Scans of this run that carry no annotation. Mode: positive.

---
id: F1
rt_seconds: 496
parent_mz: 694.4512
m_z: [694.4574, 398.2245, 228.1342, 509.3919, 691.4418, 227.1301, 485.3723, 111.1165, 302.7148, 379.2475, 135.0777, 125.1011, 214.1575, 97.1018]
I: [999, 59, 55, 51, 49, 43, 42, 41, 39, 39, 38, 37, 37, 35]

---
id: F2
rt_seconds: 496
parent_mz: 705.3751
m_z: [705.3837, 365.1347, 585.4351, 366.1404, 586.4335, 309.1311, 142.9354, 702.6180, 163.0810, 601.4329, 604.4338, 343.1477, 703.5117, 133.1008]
I: [999, 506, 259, 106, 102, 50, 48, 45, 43, 43, 39, 35, 35, 32]

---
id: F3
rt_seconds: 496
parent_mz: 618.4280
m_z: [615.9578, 615.4527, 618.4317, 616.4540, 606.9410, 607.4435, 177.1130, 133.0868, 601.4578, 313.2737, 265.1674, 595.3199, 337.1077, 427.3528]
I: [999, 763, 555, 517, 195, 153, 134, 121, 91, 76, 68, 68, 60, 59]

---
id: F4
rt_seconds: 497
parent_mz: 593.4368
m_z: [593.4429, 584.9244, 133.0848, 177.1105, 585.4297, 585.9282, 339.7212, 124.0817, 587.4009, 586.4340, 591.4200, 587.9175, 588.3951, 457.3109]
I: [999, 132, 63, 63, 60, 54, 40, 32, 32, 31, 31, 28, 26, 24]

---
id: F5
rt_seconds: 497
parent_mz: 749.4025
m_z: [749.4097, 629.4586, 173.1514, 630.4631, 648.4744, 231.1958, 309.2809, 232.1924, 241.2001, 115.1092, 747.5475, 366.1481, 746.6479, 445.3077]
I: [999, 247, 146, 123, 104, 93, 55, 53, 52, 45, 45, 44, 42, 41]

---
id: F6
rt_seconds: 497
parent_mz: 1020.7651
m_z: [1020.7714, 231.1908, 960.6028, 1017.7141, 1003.6347, 173.1633, 279.2279, 615.4139, 1003.7406, 1018.7546, 335.2945, 882.4631, 209.1513, 253.0963]
I: [999, 107, 93, 79, 72, 70, 63, 63, 63, 63, 58, 58, 56, 56]

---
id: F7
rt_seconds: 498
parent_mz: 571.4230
m_z: [571.4272, 562.9155, 563.4184, 133.0839, 563.9156, 565.3934, 177.1091, 102.0667, 423.3582, 211.1279, 424.3662, 425.3588, 361.7193, 428.2833]
I: [999, 258, 117, 89, 68, 67, 47, 35, 35, 33, 30, 28, 23, 23]

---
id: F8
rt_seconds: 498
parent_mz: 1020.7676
m_z: [1020.7781, 173.1534, 117.0857, 335.1744, 289.2336, 1018.7335, 706.4993, 231.1974, 247.1725, 652.0512, 411.2899, 489.3733, 116.1175, 426.2573]
I: [999, 135, 75, 72, 70, 64, 56, 50, 50, 50, 48, 48, 46, 46]

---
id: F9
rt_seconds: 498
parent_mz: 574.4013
m_z: [571.9292, 571.4266, 574.4079, 572.4304, 562.9148, 133.0850, 563.4162, 563.9177, 565.3930, 569.3207, 565.8914, 571.3395, 337.1048, 261.1092]
I: [999, 866, 735, 595, 338, 283, 277, 158, 146, 133, 80, 80, 72, 70]

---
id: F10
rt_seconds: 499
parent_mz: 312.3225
m_z: [312.3252, 149.0587, 105.0328, 234.1949, 233.1524, 233.1919, 100.9690, 120.0864, 155.1381, 200.9805, 207.1432, 283.9689, 115.0723, 123.0787]
I: [999, 145, 44, 44, 40, 40, 38, 38, 38, 38, 38, 38, 37, 37]

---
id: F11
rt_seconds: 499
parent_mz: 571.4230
m_z: [571.4232, 562.9212, 563.9220, 563.4205, 565.3777, 133.0866, 569.5010, 241.0874, 525.4231, 312.2705, 233.1099, 255.1534, 331.1756, 363.2943]
I: [999, 314, 196, 178, 118, 115, 112, 85, 81, 75, 72, 72, 72, 72]

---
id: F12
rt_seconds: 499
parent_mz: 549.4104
m_z: [549.4156, 540.9048, 541.4050, 227.1281, 541.9086, 133.0860, 511.3929, 341.3038, 543.3802, 102.0679, 385.3660, 543.8799, 245.1375, 177.1097]
I: [999, 419, 227, 77, 76, 72, 72, 67, 65, 62, 50, 47, 45, 42]

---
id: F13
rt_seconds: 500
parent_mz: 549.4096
m_z: [549.4133, 227.1281, 540.9042, 511.3976, 541.4054, 512.4032, 341.3022, 342.3103, 541.9048, 246.1382, 133.0853, 543.8817, 245.1389, 532.3820]
I: [999, 429, 415, 388, 292, 212, 160, 141, 137, 121, 94, 91, 89, 87]

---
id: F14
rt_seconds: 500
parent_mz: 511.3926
m_z: [511.3972, 227.1230, 171.1017, 123.0787, 107.0861, 282.2862, 232.1214, 173.1589, 185.1332, 193.1192, 117.0879, 251.0417, 508.3699, 123.1140]
I: [999, 147, 112, 107, 75, 75, 72, 70, 67, 67, 64, 64, 64, 62]

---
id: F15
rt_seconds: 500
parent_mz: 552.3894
m_z: [552.3943, 549.9219, 549.4141, 549.3714, 550.4213, 540.8971, 543.3774, 543.8820, 133.0861, 541.9067, 549.4973, 254.1382, 541.9987, 177.1135]
I: [999, 701, 512, 483, 310, 268, 211, 202, 182, 169, 136, 124, 120, 111]

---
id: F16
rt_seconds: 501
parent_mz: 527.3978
m_z: [527.4023, 518.8894, 519.8892, 519.3904, 521.3643, 511.3943, 133.0871, 245.1382, 524.4133, 521.8683, 522.3770, 177.1107, 525.3428, 287.1402]
I: [999, 882, 427, 396, 383, 267, 186, 135, 124, 116, 111, 109, 109, 98]

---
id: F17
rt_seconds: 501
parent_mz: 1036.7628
m_z: [1036.7675, 1033.6562, 253.1754, 1033.7882, 298.7362, 1034.6737, 153.0575, 153.1289, 637.4387, 752.4473, 156.1425, 429.3908, 554.4270, 143.1130]
I: [999, 118, 111, 111, 103, 103, 96, 96, 92, 92, 88, 85, 85, 81]

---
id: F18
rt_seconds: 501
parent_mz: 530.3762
m_z: [527.9016, 527.3964, 530.3804, 518.8875, 521.3674, 528.4036, 519.3906, 525.2825, 393.2551, 520.3893, 133.0870, 493.3889, 526.2844, 177.1110]
I: [999, 748, 702, 661, 640, 476, 369, 256, 246, 246, 225, 215, 169, 154]

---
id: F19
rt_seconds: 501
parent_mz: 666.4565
m_z: [663.4751, 353.0748, 309.2759, 369.2282, 599.4349, 651.4559, 509.3849, 664.5618, 365.1320, 664.4841, 635.4772, 283.1451, 650.4783, 262.2070]
I: [999, 934, 804, 804, 804, 782, 717, 717, 695, 695, 673, 652, 565, 543]

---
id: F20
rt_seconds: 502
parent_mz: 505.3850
m_z: [505.3889, 497.3765, 496.8735, 499.3575, 499.8582, 370.7336, 467.3494, 498.3813, 133.0874, 336.2562, 373.2093, 135.0833, 371.2334, 373.3476]
I: [999, 739, 627, 515, 356, 159, 159, 143, 135, 108, 105, 101, 101, 101]

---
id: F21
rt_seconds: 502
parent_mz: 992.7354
m_z: [992.7430, 990.7079, 976.7155, 977.7498, 149.1522, 190.0973, 207.1602, 470.3810, 973.6981, 164.0813, 293.6789, 153.1239, 781.5453, 989.2130]
I: [999, 68, 67, 49, 44, 43, 41, 41, 41, 40, 40, 38, 38, 38]

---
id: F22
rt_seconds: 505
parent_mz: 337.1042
m_z: [337.1038, 321.3121, 177.1596, 234.1521, 125.0935, 151.0986, 184.1657, 303.2996, 135.1130, 209.1940, 268.2681, 304.3101, 128.1048, 205.1135]
I: [999, 74, 38, 25, 24, 24, 24, 24, 23, 22, 22, 22, 21, 21]

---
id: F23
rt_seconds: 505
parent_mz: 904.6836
m_z: [904.6906, 887.6591, 902.6791, 337.1025, 901.6725, 902.6407, 95.0996, 194.1010, 199.0290, 447.1873, 593.4004, 117.0727, 377.2260, 439.2498]
I: [999, 93, 58, 46, 46, 43, 37, 37, 37, 37, 36, 34, 34, 34]

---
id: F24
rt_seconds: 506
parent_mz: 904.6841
m_z: [904.6881, 887.6645, 365.1368, 341.3354, 902.6978, 888.6588, 227.1832, 901.5904, 902.5530, 123.0785, 393.1607, 543.2671, 856.4468, 113.1290]
I: [999, 87, 73, 60, 58, 53, 51, 49, 47, 46, 46, 46, 46, 44]

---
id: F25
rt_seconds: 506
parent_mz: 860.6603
m_z: [860.6645, 133.0851, 844.6489, 95.0472, 858.6503, 519.3637, 257.9874, 183.0963, 843.6384, 857.5836, 469.3424, 858.6050, 239.1432, 517.3640]
I: [999, 81, 81, 69, 69, 60, 58, 56, 56, 56, 54, 54, 51, 51]

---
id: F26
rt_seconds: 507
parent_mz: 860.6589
m_z: [860.6682, 843.6386, 844.6390, 133.0837, 489.3516, 521.3837, 857.6698, 365.1247, 293.1987, 603.3654, 845.6579, 373.2286, 445.3268, 857.5808]
I: [999, 101, 91, 42, 40, 40, 38, 35, 34, 33, 33, 30, 30, 30]

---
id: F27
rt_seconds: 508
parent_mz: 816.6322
m_z: [816.6392, 799.6180, 429.2378, 800.6003, 279.1914, 297.3119, 133.0856, 177.1120, 341.3380, 781.4955, 814.6274, 445.2221, 814.1259, 151.1133]
I: [999, 85, 70, 54, 50, 45, 39, 39, 39, 35, 32, 31, 31, 30]

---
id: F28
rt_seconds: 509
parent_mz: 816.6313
m_z: [816.6371, 799.6089, 184.0688, 141.1150, 477.3577, 813.6071, 385.2264, 439.3475, 133.0824, 163.0744, 365.1324, 177.1199, 228.1342, 151.1108]
I: [999, 193, 170, 160, 144, 138, 128, 111, 105, 98, 92, 88, 88, 85]

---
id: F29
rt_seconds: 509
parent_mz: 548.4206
m_z: [548.4285, 539.9096, 540.4155, 295.2227, 542.3872, 185.1385, 541.4070, 542.8820, 173.1524, 540.9207, 174.1518, 115.1112, 251.1832, 277.2114]
I: [999, 553, 421, 252, 216, 194, 179, 179, 165, 150, 139, 135, 128, 121]

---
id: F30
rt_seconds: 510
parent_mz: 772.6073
m_z: [772.6124, 755.5871, 177.1093, 756.5893, 133.0851, 385.3633, 757.5913, 309.1873, 341.3373, 441.2596, 365.1420, 239.1495, 221.1336, 184.0721]
I: [999, 95, 49, 44, 37, 36, 34, 29, 29, 29, 26, 25, 23, 22]

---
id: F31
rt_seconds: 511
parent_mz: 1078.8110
m_z: [1078.8147, 311.0629, 407.2638, 109.1034, 254.1538, 329.1812, 115.1170, 285.1928, 134.1050, 234.1369, 294.2141, 777.4434, 173.1550, 410.2382]
I: [999, 74, 71, 69, 69, 69, 63, 63, 61, 61, 61, 61, 58, 58]

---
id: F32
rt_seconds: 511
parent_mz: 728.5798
m_z: [728.5876, 711.5551, 453.2496, 712.5662, 227.1289, 337.1025, 177.1159, 459.2853, 452.2357, 521.3804, 221.1385, 385.3614, 209.1136, 105.0706]
I: [999, 203, 72, 68, 58, 55, 53, 46, 42, 42, 40, 38, 33, 32]

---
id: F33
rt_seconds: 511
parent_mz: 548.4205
m_z: [548.4246, 539.9112, 540.4136, 540.9130, 542.3903, 277.2188, 115.1101, 295.2264, 117.0891, 542.8885, 269.7166, 298.7400, 347.2787, 533.4597]
I: [999, 980, 625, 323, 264, 205, 178, 175, 170, 164, 154, 154, 154, 132]

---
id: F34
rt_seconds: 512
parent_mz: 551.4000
m_z: [551.4053, 548.4283, 548.9289, 540.9128, 542.3856, 542.8922, 539.9142, 540.4105, 231.1943, 173.1524, 549.4265, 115.1099, 243.1723, 369.2629]
I: [999, 579, 517, 485, 460, 408, 385, 323, 271, 265, 225, 185, 148, 131]

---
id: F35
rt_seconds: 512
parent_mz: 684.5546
m_z: [684.5602, 667.5340, 668.5352, 669.5398, 415.2549, 341.3381, 681.5605, 309.2737, 133.0836, 338.1035, 337.1031, 209.1566, 177.1097, 385.3637]
I: [999, 287, 127, 71, 61, 56, 42, 39, 34, 34, 31, 30, 29, 29]

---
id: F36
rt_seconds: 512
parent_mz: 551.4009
m_z: [551.4034, 548.4228, 540.4109, 548.9286, 542.8860, 539.9133, 540.9095, 549.4316, 173.1512, 541.4149, 542.3854, 117.0899, 270.2237, 115.1115]
I: [999, 713, 666, 607, 490, 435, 403, 384, 251, 243, 215, 184, 184, 172]

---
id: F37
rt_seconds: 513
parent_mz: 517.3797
m_z: [517.3850, 515.3685, 177.0880, 233.1148, 261.1424, 329.2424, 477.3141, 322.1670, 213.1193, 373.2746, 515.4188, 443.2441, 117.0684, 156.0978]
I: [999, 168, 152, 120, 101, 89, 89, 86, 79, 79, 79, 76, 70, 70]

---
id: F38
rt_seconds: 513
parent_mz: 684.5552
m_z: [684.5598, 667.5302, 668.5413, 681.5659, 415.2491, 133.0871, 383.2026, 227.1230, 221.1388, 682.5092, 682.5554, 177.1122, 401.2125, 416.2665]
I: [999, 270, 99, 90, 80, 77, 68, 67, 59, 50, 50, 48, 48, 48]

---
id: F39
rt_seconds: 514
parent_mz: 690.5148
m_z: [690.5190, 159.1227, 111.0892, 268.1214, 395.1537, 245.1440, 308.2254, 183.0990, 323.2346, 374.2352, 133.0942, 156.1175, 165.0870, 221.1495]
I: [999, 493, 356, 356, 356, 342, 342, 328, 328, 328, 315, 315, 315, 315]

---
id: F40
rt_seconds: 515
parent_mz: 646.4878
m_z: [646.4899, 337.1038, 615.4408, 643.4778, 643.5299, 626.4775, 629.5251, 213.1054, 233.2037, 187.1265, 266.1685, 298.7359, 119.0839, 181.1243]
I: [999, 311, 165, 165, 165, 151, 132, 127, 127, 123, 123, 123, 118, 118]

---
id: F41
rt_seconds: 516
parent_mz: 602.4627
m_z: [602.4683, 599.4857, 571.4181, 261.1115, 508.4271, 565.4823, 327.1785, 313.2697, 529.4084, 548.4490, 160.1225, 600.5408, 161.1152, 291.1596]
I: [999, 366, 333, 289, 222, 205, 178, 161, 161, 161, 155, 155, 150, 150]

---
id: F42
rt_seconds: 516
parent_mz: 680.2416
m_z: [365.1346, 337.1036, 366.1374, 338.1051, 677.6049, 363.2521, 283.2618, 678.5267, 676.5935, 367.1444, 321.2373, 255.2216, 678.4686, 209.0559]
I: [999, 488, 306, 185, 109, 96, 89, 87, 82, 80, 72, 71, 54, 53]

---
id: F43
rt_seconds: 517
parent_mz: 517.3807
m_z: [517.3851, 515.3637, 177.0910, 514.4067, 223.1647, 227.1971, 224.1727, 191.0717, 171.1372, 181.1565, 338.1137, 187.1348, 194.1177, 497.8717]
I: [999, 250, 200, 184, 150, 131, 115, 104, 100, 100, 100, 92, 92, 88]

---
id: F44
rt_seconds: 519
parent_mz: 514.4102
m_z: [514.4141, 193.1205, 476.3694, 493.3745, 363.1270, 512.3881, 105.0323, 96.0889, 159.1178, 209.1122, 289.2798, 494.3907, 311.2170, 341.2655]
I: [999, 225, 171, 126, 122, 117, 113, 103, 103, 99, 99, 99, 94, 94]

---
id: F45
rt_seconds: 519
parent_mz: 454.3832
m_z: [436.3757, 454.3895, 437.3792, 452.4831, 121.0599, 135.0800, 105.0711, 179.1054, 196.1338, 175.0137, 151.1010, 438.3764, 95.0838, 113.8682]
I: [999, 549, 336, 123, 98, 98, 94, 87, 85, 78, 69, 66, 62, 59]

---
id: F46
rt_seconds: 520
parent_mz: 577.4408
m_z: [577.4456, 568.9341, 569.4298, 173.1520, 571.9076, 365.1348, 571.4082, 575.4429, 570.4250, 231.1993, 298.7395, 115.1085, 569.9364, 261.1084]
I: [999, 405, 233, 220, 155, 135, 135, 130, 128, 123, 119, 96, 89, 85]

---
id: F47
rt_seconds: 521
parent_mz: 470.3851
m_z: [470.3894, 437.3691, 169.0823, 176.0157, 109.0618, 138.0732, 468.3730, 379.9067, 413.3770, 467.3804, 468.1028, 153.0931, 193.1190, 406.3535]
I: [999, 344, 311, 266, 255, 244, 244, 233, 222, 222, 222, 211, 211, 211]

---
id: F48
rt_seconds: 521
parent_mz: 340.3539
m_z: [340.3557, 338.1094, 163.0742, 105.0323, 301.1359, 159.0802, 164.0737, 216.1433, 258.2589, 95.0530, 337.1119]
I: [999, 135, 127, 117, 24, 20, 20, 19, 18, 17, 17]

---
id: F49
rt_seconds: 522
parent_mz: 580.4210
m_z: [580.4264, 577.9486, 577.4476, 578.4504, 569.4339, 568.9329, 173.1532, 571.4056, 569.9370, 272.1931, 571.9124, 231.1932, 115.1112, 270.2137]
I: [999, 607, 436, 264, 232, 202, 188, 178, 106, 84, 81, 80, 71, 65]

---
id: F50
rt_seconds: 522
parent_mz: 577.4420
m_z: [577.4469, 568.9347, 569.4343, 173.1517, 571.4104, 569.9323, 571.9122, 115.1118, 298.7404, 231.1938, 241.1980, 117.0916, 289.2348, 327.7590]
I: [999, 429, 255, 195, 162, 136, 94, 93, 62, 60, 55, 54, 52, 51]

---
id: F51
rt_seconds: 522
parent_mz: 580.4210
m_z: [580.4258, 577.4451, 577.9482, 578.4474, 568.9290, 569.4345, 571.9154, 117.0897, 571.4063, 231.1908, 173.1530, 243.1756, 115.1115, 569.9340]
I: [999, 662, 658, 533, 399, 340, 242, 236, 196, 191, 177, 146, 141, 132]

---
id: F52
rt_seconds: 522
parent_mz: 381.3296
m_z: [381.3314, 340.3552, 107.0736, 175.9575, 358.2299, 364.3517, 117.0877, 230.1926, 261.2483, 328.3122, 363.3112, 174.9857, 338.1144]
I: [999, 88, 86, 64, 64, 62, 59, 56, 56, 56, 56, 51, 51]

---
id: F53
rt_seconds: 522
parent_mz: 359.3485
m_z: [163.0747, 105.0335, 164.0773, 106.0382, 341.2214, 149.0575]
I: [999, 344, 141, 32, 32, 31]

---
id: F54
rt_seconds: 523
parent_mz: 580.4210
m_z: [580.4251, 577.9495, 577.4460, 578.4492, 569.4382, 568.9328, 569.9341, 571.4104, 173.1530, 115.1116, 571.9092, 269.7176, 231.1961, 572.4081]
I: [999, 721, 585, 359, 256, 248, 205, 172, 162, 99, 92, 87, 77, 70]

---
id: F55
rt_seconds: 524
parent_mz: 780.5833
m_z: [780.5926, 231.1891, 365.1331, 778.5422, 115.1119, 777.5391, 778.6725, 366.1354, 283.2617, 173.1518, 778.5856, 351.2465, 284.2651, 777.6215]
I: [999, 252, 252, 245, 225, 215, 191, 188, 184, 150, 147, 136, 123, 123]

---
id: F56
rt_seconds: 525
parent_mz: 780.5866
m_z: [780.5920, 365.1350, 283.2634, 173.1517, 115.1083, 778.6667, 231.1914, 778.6227, 117.0918, 249.1455, 284.2689, 778.2526, 493.3062, 778.5625]
I: [999, 389, 384, 291, 273, 259, 245, 222, 208, 166, 166, 166, 153, 148]

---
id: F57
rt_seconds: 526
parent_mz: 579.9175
m_z: [579.9238, 577.4447, 577.9473, 569.4360, 173.1527, 571.4117, 568.9340, 560.5007, 569.9365, 260.2376, 295.2251, 561.5088, 338.1056, 576.4438]
I: [999, 792, 750, 395, 311, 224, 187, 174, 165, 148, 145, 145, 131, 123]

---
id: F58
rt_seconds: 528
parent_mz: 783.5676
m_z: [783.5740, 780.5937, 781.0961, 365.1351, 781.5910, 173.1514, 117.0903, 366.1391, 116.1132, 780.6983, 430.2935, 291.2039, 781.5217, 115.1107]
I: [999, 880, 707, 616, 532, 295, 279, 181, 123, 114, 105, 98, 95, 93]

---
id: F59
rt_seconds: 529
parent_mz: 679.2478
m_z: [365.1348, 337.1031, 366.1385, 283.2609, 676.6052, 338.1086, 677.4766, 677.6077, 367.1383, 663.4418, 677.5306, 495.2589, 383.1437, 327.0760]
I: [999, 485, 284, 192, 190, 173, 136, 100, 90, 86, 73, 65, 49, 47]

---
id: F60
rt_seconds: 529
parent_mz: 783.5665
m_z: [781.0947, 780.5943, 783.5721, 781.5969, 117.0916, 365.1348, 173.1533, 233.1749, 115.1113, 175.1320, 366.1359, 768.5912, 371.2462, 737.5046]
I: [999, 778, 576, 489, 159, 154, 148, 118, 100, 98, 78, 68, 64, 59]

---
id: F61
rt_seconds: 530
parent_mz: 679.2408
m_z: [365.1356, 337.1035, 366.1369, 283.2610, 676.6069, 338.1046, 663.4614, 383.1373, 664.4677, 677.4642, 677.6090, 284.2676, 309.2772, 439.1992]
I: [999, 535, 318, 302, 112, 80, 76, 64, 63, 60, 56, 44, 40, 36]

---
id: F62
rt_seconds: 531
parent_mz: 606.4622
m_z: [606.4641, 597.9594, 598.4505, 255.2267, 305.1341, 115.1116, 117.0933, 173.1532, 231.1980, 423.3637, 347.2193, 485.3792, 149.1232, 153.1289]
I: [999, 704, 465, 250, 210, 195, 190, 190, 185, 185, 170, 145, 135, 135]

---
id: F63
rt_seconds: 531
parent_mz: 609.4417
m_z: [423.3622, 606.4647, 609.4478, 606.9695, 424.3633, 607.4665, 597.9575, 600.4293, 598.4611, 241.1961, 594.5457, 233.1772, 601.4440, 405.3534]
I: [999, 456, 355, 331, 263, 245, 206, 125, 116, 99, 96, 90, 90, 86]

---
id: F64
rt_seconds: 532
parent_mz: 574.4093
m_z: [574.4155, 121.1029, 185.1169, 227.1996, 265.2468, 317.1710, 537.4016, 318.1686, 153.1289, 571.4695, 385.3435, 105.0691, 305.1479, 338.1168]
I: [999, 390, 339, 339, 322, 296, 279, 271, 237, 237, 229, 220, 220, 212]

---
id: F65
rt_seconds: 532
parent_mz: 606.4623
m_z: [606.4667, 597.9521, 598.4528, 600.4328, 173.1532, 365.1390, 117.0906, 175.1306, 423.3615, 115.1105, 600.9307, 598.9581, 231.1919, 604.4399]
I: [999, 411, 220, 127, 118, 103, 98, 94, 90, 81, 81, 80, 70, 52]

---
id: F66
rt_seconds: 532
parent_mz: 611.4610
m_z: [423.3610, 424.3650, 214.1548, 243.1769, 173.1514, 185.1345, 608.9459, 295.2241, 149.1310, 161.0926, 309.2736, 609.4442, 135.1168, 594.5536]
I: [999, 241, 193, 89, 88, 82, 82, 63, 59, 59, 57, 57, 53, 53]

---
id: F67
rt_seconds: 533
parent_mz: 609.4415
m_z: [609.4471, 606.4678, 606.9688, 607.4705, 423.3617, 598.4563, 173.1527, 597.9529, 600.4294, 298.7367, 598.9557, 243.1737, 115.1122, 269.7174]
I: [999, 888, 764, 448, 272, 244, 222, 189, 160, 113, 91, 88, 83, 73]

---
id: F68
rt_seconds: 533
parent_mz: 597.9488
m_z: [597.9568, 317.1698, 295.1892, 173.1527, 233.1709, 231.1945, 269.7216, 298.7419, 327.7603, 270.2167, 175.1365, 561.5053, 297.1703, 279.1953]
I: [999, 627, 472, 427, 405, 316, 266, 266, 222, 216, 205, 205, 200, 194]

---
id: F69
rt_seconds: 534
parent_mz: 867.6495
m_z: [867.6544, 173.1551, 115.1106, 231.2014, 117.0865, 175.1333, 255.2348, 865.6968, 347.2724, 349.2539, 863.7126, 865.6019, 865.6431, 657.4686]
I: [999, 381, 307, 288, 270, 209, 172, 172, 163, 158, 139, 139, 135, 130]

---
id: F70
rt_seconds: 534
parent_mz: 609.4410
m_z: [609.4457, 606.4679, 606.9702, 607.4709, 597.9536, 598.4563, 173.1525, 600.4310, 598.9590, 115.1110, 231.1958, 600.9310, 295.2268, 577.4789]
I: [999, 868, 773, 332, 255, 227, 189, 168, 124, 82, 78, 72, 67, 54]

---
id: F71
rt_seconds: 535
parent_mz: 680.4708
m_z: [663.4544, 365.1348, 664.4546, 337.1038, 383.1404, 439.2012, 366.1393, 327.0773, 495.2647, 251.0465, 384.1426, 607.3924, 665.4598, 440.2042]
I: [999, 958, 485, 484, 466, 458, 404, 374, 329, 194, 148, 119, 106, 103]

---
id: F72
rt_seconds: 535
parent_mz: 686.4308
m_z: [686.4354, 683.5065, 317.1763, 684.6310, 309.2819, 684.5100, 273.1649, 361.2354, 684.5566, 185.1358, 277.2182, 399.2351, 283.2734, 321.2405]
I: [999, 248, 235, 222, 209, 209, 189, 183, 183, 176, 176, 170, 163, 163]

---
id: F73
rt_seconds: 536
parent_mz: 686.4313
m_z: [684.6157, 683.4759, 666.4708, 684.4943, 665.4566, 266.1556, 273.2076, 274.1483, 408.3015, 322.7238, 344.2359, 389.2951, 427.3537, 107.9724]
I: [999, 949, 874, 799, 725, 699, 699, 699, 699, 674, 674, 674, 674, 625]

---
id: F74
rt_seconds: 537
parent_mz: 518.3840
m_z: [518.3885, 233.1144, 234.1159, 477.3051, 291.2173, 366.1377, 195.1384, 322.2312, 417.3438, 515.8509, 261.1777, 109.0660, 119.0840, 235.1266]
I: [999, 537, 154, 141, 101, 101, 91, 91, 79, 79, 72, 69, 69, 66]

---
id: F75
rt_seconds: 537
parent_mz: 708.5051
m_z: [365.1339, 439.2005, 663.4505, 708.5126, 383.1387, 366.1376, 327.0797, 367.1399, 664.4514, 440.2013, 705.5002, 495.2656, 705.5576, 384.1432]
I: [999, 218, 205, 174, 160, 157, 98, 93, 82, 76, 56, 54, 49, 45]

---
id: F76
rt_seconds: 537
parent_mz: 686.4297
m_z: [686.4377, 666.4558, 309.2837, 683.4872, 440.2092, 665.4596, 684.6230, 253.2133, 385.1327, 343.1954, 517.3763, 121.1007, 235.1693, 669.5239]
I: [999, 209, 205, 180, 176, 156, 135, 131, 131, 127, 127, 123, 119, 119]

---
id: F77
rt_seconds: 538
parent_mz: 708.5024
m_z: [365.1350, 366.1390, 663.4507, 708.5027, 383.1388, 439.2025, 495.2637, 440.2021, 664.4536, 665.4482, 327.0749, 496.2671, 139.0726, 328.0774]
I: [999, 523, 272, 262, 182, 143, 113, 93, 73, 70, 59, 58, 48, 46]

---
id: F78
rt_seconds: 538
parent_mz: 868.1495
m_z: [868.1583, 173.1526, 117.0896, 115.1112, 864.5757, 862.1239, 232.2003, 865.5649, 865.6754, 864.7142, 206.9972, 273.1849, 311.2139, 325.2772]
I: [999, 174, 146, 110, 86, 80, 71, 71, 71, 65, 60, 58, 58, 58]

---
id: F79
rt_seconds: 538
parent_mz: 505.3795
m_z: [505.3858, 281.0116, 265.1093, 347.1713, 425.3877, 439.1353, 354.8405, 366.1279, 420.9789]
I: [999, 62, 59, 59, 59, 59, 54, 54, 54]

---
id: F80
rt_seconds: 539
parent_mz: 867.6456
m_z: [867.6537, 173.1523, 115.1104, 117.0915, 233.1836, 175.1317, 864.7238, 865.6397, 255.2284, 521.3386, 289.2361, 863.6231, 865.5945, 235.1359]
I: [999, 415, 218, 207, 177, 136, 123, 109, 101, 98, 96, 93, 87, 85]

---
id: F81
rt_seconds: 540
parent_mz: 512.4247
m_z: [211.1320, 151.1109, 175.1111, 212.1337, 99.0464, 189.1639, 228.1597, 227.9512, 176.1107, 340.2860, 510.4335, 149.1257, 510.3930, 175.0175]
I: [999, 220, 162, 141, 112, 108, 108, 104, 100, 100, 100, 95, 95, 91]

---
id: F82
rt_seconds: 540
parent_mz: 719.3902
m_z: [719.3954, 283.2627, 717.5015, 599.4597, 185.1313, 699.5608, 412.3633, 604.4210, 163.0796, 577.2875, 256.8998, 299.7578, 225.1115, 262.1974]
I: [999, 300, 234, 214, 181, 181, 156, 156, 127, 119, 115, 115, 107, 103]

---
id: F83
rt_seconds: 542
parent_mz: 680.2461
m_z: [365.1347, 337.1033, 663.4525, 551.3271, 366.1379, 495.2640, 664.4570, 607.3888, 338.1074, 552.3298, 608.3947, 283.2633, 665.4559, 367.1411]
I: [999, 431, 310, 263, 239, 210, 173, 140, 133, 99, 76, 74, 62, 45]

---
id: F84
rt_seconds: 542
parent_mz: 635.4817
m_z: [635.4868, 283.2615, 633.4693, 325.1968, 633.5262, 173.1527, 284.2665, 633.4219, 626.9617, 632.5744, 627.4716, 633.5828, 633.4375, 629.4576]
I: [999, 365, 285, 207, 204, 176, 173, 152, 142, 130, 124, 111, 105, 99]

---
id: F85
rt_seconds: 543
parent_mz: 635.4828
m_z: [635.4843, 283.2606, 626.9737, 632.5811, 284.2628, 633.5386, 211.0970, 173.1535, 633.5845, 627.9786, 115.1109, 628.4779, 617.4577, 627.4764]
I: [999, 277, 222, 177, 126, 118, 90, 78, 76, 71, 66, 64, 54, 54]

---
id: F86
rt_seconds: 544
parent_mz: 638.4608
m_z: [635.4860, 638.4675, 635.9882, 636.4897, 627.4773, 231.1893, 626.9844, 629.4395, 173.1538, 270.2224, 233.1718, 627.9795, 269.7187, 299.2414]
I: [999, 652, 592, 443, 282, 171, 146, 141, 137, 133, 118, 113, 111, 105]

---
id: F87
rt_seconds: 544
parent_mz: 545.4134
m_z: [545.4149, 261.1463, 145.1058, 233.1856, 219.1291, 232.8973, 244.2058, 260.9432, 505.3879, 528.4712, 151.0741, 165.1144, 174.1453, 229.1081]
I: [999, 104, 79, 64, 59, 57, 57, 57, 57, 57, 54, 54, 54, 54]

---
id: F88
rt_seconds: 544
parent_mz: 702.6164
m_z: [365.1350, 309.2776, 702.6171, 310.2824, 307.2582, 700.5244, 115.1106, 312.3027, 269.2514, 361.2392, 399.2193, 501.3867, 699.4710, 343.1577]
I: [999, 924, 518, 285, 180, 141, 131, 128, 124, 108, 105, 105, 102, 95]

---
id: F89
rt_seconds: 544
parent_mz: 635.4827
m_z: [635.4897, 283.2629, 626.9747, 173.1518, 627.4756, 629.4470, 233.1713, 627.9734, 117.0903, 115.1108, 101.0928, 269.7165, 284.2674, 632.5801]
I: [999, 125, 102, 97, 93, 54, 50, 45, 42, 41, 40, 35, 35, 34]

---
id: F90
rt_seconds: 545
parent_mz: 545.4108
m_z: [545.4135, 543.3997, 239.1617, 508.4720, 105.0731, 92.0590, 131.0824, 261.1460, 296.1918, 163.1455, 283.2555, 287.1670, 95.0491, 109.0628]
I: [999, 66, 48, 41, 39, 37, 36, 36, 36, 34, 34, 34, 32, 32]

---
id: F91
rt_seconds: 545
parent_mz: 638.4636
m_z: [635.4882, 635.9910, 638.4663, 636.4949, 627.4800, 626.9728, 115.1113, 173.1529, 231.1934, 117.0908, 269.7159, 627.9819, 629.9609, 629.4510]
I: [999, 946, 776, 583, 243, 165, 155, 150, 131, 129, 100, 100, 99, 97]

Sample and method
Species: Homo sapiens
Acquired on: maXis
Study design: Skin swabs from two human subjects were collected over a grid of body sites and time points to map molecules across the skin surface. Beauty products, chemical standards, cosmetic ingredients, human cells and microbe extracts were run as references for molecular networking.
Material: skin swab
Project: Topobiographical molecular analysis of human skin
